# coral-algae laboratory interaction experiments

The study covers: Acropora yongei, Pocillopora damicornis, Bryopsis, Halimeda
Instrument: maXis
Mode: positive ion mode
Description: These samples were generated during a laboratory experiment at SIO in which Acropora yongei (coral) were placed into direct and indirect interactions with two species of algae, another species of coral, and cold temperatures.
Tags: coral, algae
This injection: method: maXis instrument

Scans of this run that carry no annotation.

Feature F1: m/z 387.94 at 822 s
| mz | I |
| ----- | ----- |
| 225.89 | 0.398 |
| 227.13 | 0.398 |
| 241.85 | 0.427 |
| 256.87 | 0.449 |
| 260.91 | 0.391 |
| 265.87 | 0.413 |
| 266.87 | 0.420 |
| 269.91 | 0.529 |
| 277.36 | 0.427 |
| 281.89 | 0.457 |
| 282.89 | 1.000 |
| 283.88 | 0.529 |
| 297.90 | 0.391 |
| 300.90 | 0.906 |
| 300.94 | 0.478 |
| 310.88 | 0.703 |
| 318.90 | 0.551 |
| 319.42 | 0.413 |
| 328.89 | 0.442 |
| 334.82 | 0.406 |
| 350.86 | 0.507 |
| 381.36 | 0.406 |

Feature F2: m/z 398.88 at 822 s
| mz | I |
| ----- | ----- |
| 91.07 | 0.582 |
| 197.90 | 0.684 |
| 235.90 | 0.653 |
| 270.17 | 0.684 |
| 290.38 | 0.571 |
| 296.86 | 0.847 |
| 300.87 | 0.623 |
| 303.87 | 1.000 |
| 309.88 | 0.755 |
| 312.37 | 0.694 |
| 314.15 | 0.571 |
| 320.91 | 0.602 |
| 321.85 | 0.633 |
| 322.33 | 0.663 |
| 323.82 | 0.582 |
| 324.84 | 0.602 |
| 336.88 | 0.592 |
| 338.86 | 0.592 |
| 339.40 | 0.633 |
| 346.86 | 0.745 |
| 359.89 | 0.571 |
| 364.88 | 0.745 |

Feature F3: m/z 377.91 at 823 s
| mz | I |
| ----- | ----- |
| 120.08 | 0.467 |
| 266.04 | 0.450 |
| 272.88 | 0.800 |
| 282.89 | 0.683 |
| 284.86 | 0.625 |
| 285.88 | 0.467 |
| 288.36 | 0.458 |
| 288.88 | 0.525 |
| 293.86 | 0.517 |
| 293.95 | 0.458 |
| 303.88 | 0.450 |
| 304.88 | 0.567 |
| 309.88 | 0.500 |
| 312.83 | 0.483 |
| 316.86 | 0.625 |
| 320.90 | 0.517 |
| 334.93 | 0.458 |
| 336.91 | 0.450 |
| 338.89 | 0.450 |
| 347.87 | 0.467 |
| 354.89 | 0.667 |
| 377.90 | 1.000 |

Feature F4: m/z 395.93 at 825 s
| mz | I |
| ----- | ----- |
| 185.90 | 0.335 |
| 206.90 | 0.385 |
| 225.01 | 0.354 |
| 254.88 | 0.516 |
| 256.88 | 0.317 |
| 260.92 | 0.696 |
| 287.82 | 0.391 |
| 290.87 | 0.416 |
| 299.90 | 0.373 |
| 300.89 | 0.335 |
| 314.86 | 0.329 |
| 315.36 | 0.317 |
| 316.00 | 0.404 |
| 318.88 | 1.000 |
| 321.88 | 0.453 |
| 326.88 | 0.379 |
| 331.35 | 0.311 |
| 336.87 | 0.633 |
| 351.89 | 0.397 |
| 354.88 | 0.900 |
| 359.88 | 0.516 |
| 395.92 | 0.503 |

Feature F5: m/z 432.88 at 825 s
| mz | I |
| ----- | ----- |
| 173.92 | 0.400 |
| 203.93 | 0.423 |
| 214.33 | 0.446 |
| 223.94 | 0.600 |
| 260.92 | 0.423 |
| 284.85 | 0.508 |
| 296.83 | 0.438 |
| 310.84 | 0.554 |
| 312.82 | 0.431 |
| 318.91 | 0.446 |
| 333.80 | 0.431 |
| 333.85 | 0.461 |
| 338.87 | 0.554 |
| 338.91 | 0.408 |
| 340.15 | 0.477 |
| 351.87 | 1.000 |
| 360.90 | 0.423 |
| 373.86 | 0.415 |
| 393.82 | 0.423 |
| 396.83 | 0.508 |
| 397.84 | 0.492 |
| 414.85 | 0.639 |

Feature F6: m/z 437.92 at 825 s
| mz | I |
| ----- | ----- |
| 275.88 | 0.394 |
| 295.44 | 0.350 |
| 323.85 | 0.375 |
| 332.87 | 0.425 |
| 348.21 | 0.394 |
| 348.85 | 0.394 |
| 350.87 | 0.750 |
| 351.30 | 0.369 |
| 360.86 | 0.862 |
| 360.92 | 0.369 |
| 361.87 | 0.600 |
| 368.89 | 0.619 |
| 376.85 | 0.525 |
| 378.87 | 1.000 |
| 380.87 | 0.550 |
| 389.17 | 0.425 |
| 394.86 | 0.387 |
| 395.25 | 0.356 |
| 395.83 | 0.344 |
| 396.87 | 0.556 |
| 396.90 | 0.513 |
| 412.88 | 0.375 |

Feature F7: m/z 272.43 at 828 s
| mz | I |
| ----- | ----- |
| 88.24 | 0.255 |
| 121.15 | 0.250 |
| 183.11 | 0.245 |
| 191.94 | 0.319 |
| 198.93 | 1.000 |
| 200.02 | 0.319 |
| 213.43 | 0.328 |
| 214.91 | 0.696 |
| 214.91 | 0.466 |
| 215.92 | 0.417 |
| 216.91 | 0.245 |
| 216.94 | 0.647 |
| 216.98 | 0.274 |
| 222.93 | 0.304 |
| 224.89 | 0.343 |
| 224.92 | 0.299 |
| 226.92 | 0.328 |
| 231.90 | 0.368 |
| 232.93 | 0.505 |
| 234.91 | 0.265 |
| 234.95 | 0.882 |
| 269.90 | 0.304 |

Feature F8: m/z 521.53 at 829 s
| mz | I |
| ----- | ----- |
| 263.93 | 0.368 |
| 272.93 | 0.408 |
| 294.46 | 0.355 |
| 312.46 | 1.000 |
| 313.47 | 0.368 |
| 320.97 | 0.355 |
| 368.47 | 0.401 |
| 382.16 | 0.368 |
| 387.80 | 0.401 |
| 388.88 | 0.336 |
| 394.52 | 0.375 |
| 398.84 | 0.388 |
| 412.30 | 0.362 |
| 428.84 | 0.441 |
| 433.48 | 0.763 |
| 437.12 | 0.401 |
| 437.77 | 0.421 |
| 442.33 | 0.362 |
| 446.87 | 0.388 |
| 467.82 | 0.349 |
| 498.50 | 0.829 |
| 498.99 | 0.592 |

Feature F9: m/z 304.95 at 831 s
| mz | I |
| ----- | ----- |
| 192.91 | 0.226 |
| 198.89 | 0.217 |
| 200.87 | 0.302 |
| 203.93 | 0.247 |
| 213.89 | 0.255 |
| 213.93 | 0.226 |
| 225.90 | 0.243 |
| 227.40 | 0.230 |
| 227.88 | 1.000 |
| 229.88 | 0.217 |
| 229.90 | 0.332 |
| 230.93 | 0.217 |
| 231.90 | 0.234 |
| 236.16 | 0.234 |
| 237.88 | 0.596 |
| 240.91 | 0.230 |
| 242.92 | 0.226 |
| 245.90 | 0.400 |
| 262.91 | 0.255 |
| 263.90 | 0.306 |
| 268.40 | 0.234 |
| 282.39 | 0.251 |

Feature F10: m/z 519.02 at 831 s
| mz | I |
| ----- | ----- |
| 346.84 | 0.408 |
| 346.94 | 0.469 |
| 368.46 | 0.446 |
| 395.48 | 1.000 |
| 404.77 | 0.431 |
| 421.30 | 0.539 |
| 430.85 | 0.423 |
| 432.55 | 0.500 |
| 434.83 | 0.454 |
| 436.80 | 0.615 |
| 438.81 | 0.423 |
| 439.81 | 0.523 |
| 442.49 | 0.677 |
| 442.79 | 0.438 |
| 444.10 | 0.423 |
| 444.14 | 0.539 |
| 445.13 | 0.431 |
| 451.51 | 0.508 |
| 453.99 | 0.461 |
| 464.80 | 0.423 |
| 481.04 | 0.500 |
| 507.50 | 0.608 |

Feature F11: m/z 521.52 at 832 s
| mz | I |
| ----- | ----- |
| 49.60 | 0.330 |
| 367.49 | 0.330 |
| 377.48 | 0.393 |
| 385.48 | 0.341 |
| 395.47 | 0.353 |
| 395.98 | 0.324 |
| 404.49 | 0.318 |
| 406.88 | 0.330 |
| 409.36 | 0.410 |
| 411.16 | 0.330 |
| 424.98 | 0.474 |
| 433.51 | 0.318 |
| 433.56 | 0.318 |
| 442.49 | 1.000 |
| 451.48 | 0.341 |
| 460.81 | 0.364 |
| 465.82 | 0.358 |
| 480.46 | 0.538 |
| 480.50 | 0.387 |
| 489.49 | 0.341 |
| 495.77 | 0.324 |
| 498.49 | 0.751 |

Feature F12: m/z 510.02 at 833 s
| mz | I |
| ----- | ----- |
| 320.87 | 0.417 |
| 321.88 | 0.381 |
| 324.35 | 0.417 |
| 357.86 | 0.367 |
| 365.86 | 0.381 |
| 368.32 | 0.338 |
| 368.90 | 0.360 |
| 371.89 | 0.374 |
| 390.90 | 0.417 |
| 412.83 | 0.381 |
| 422.36 | 0.353 |
| 424.20 | 0.403 |
| 436.28 | 0.338 |
| 447.81 | 0.388 |
| 448.82 | 0.367 |
| 454.29 | 0.345 |
| 454.83 | 0.381 |
| 458.99 | 0.468 |
| 461.48 | 0.345 |
| 466.32 | 0.360 |
| 492.85 | 1.000 |
| 495.83 | 0.360 |
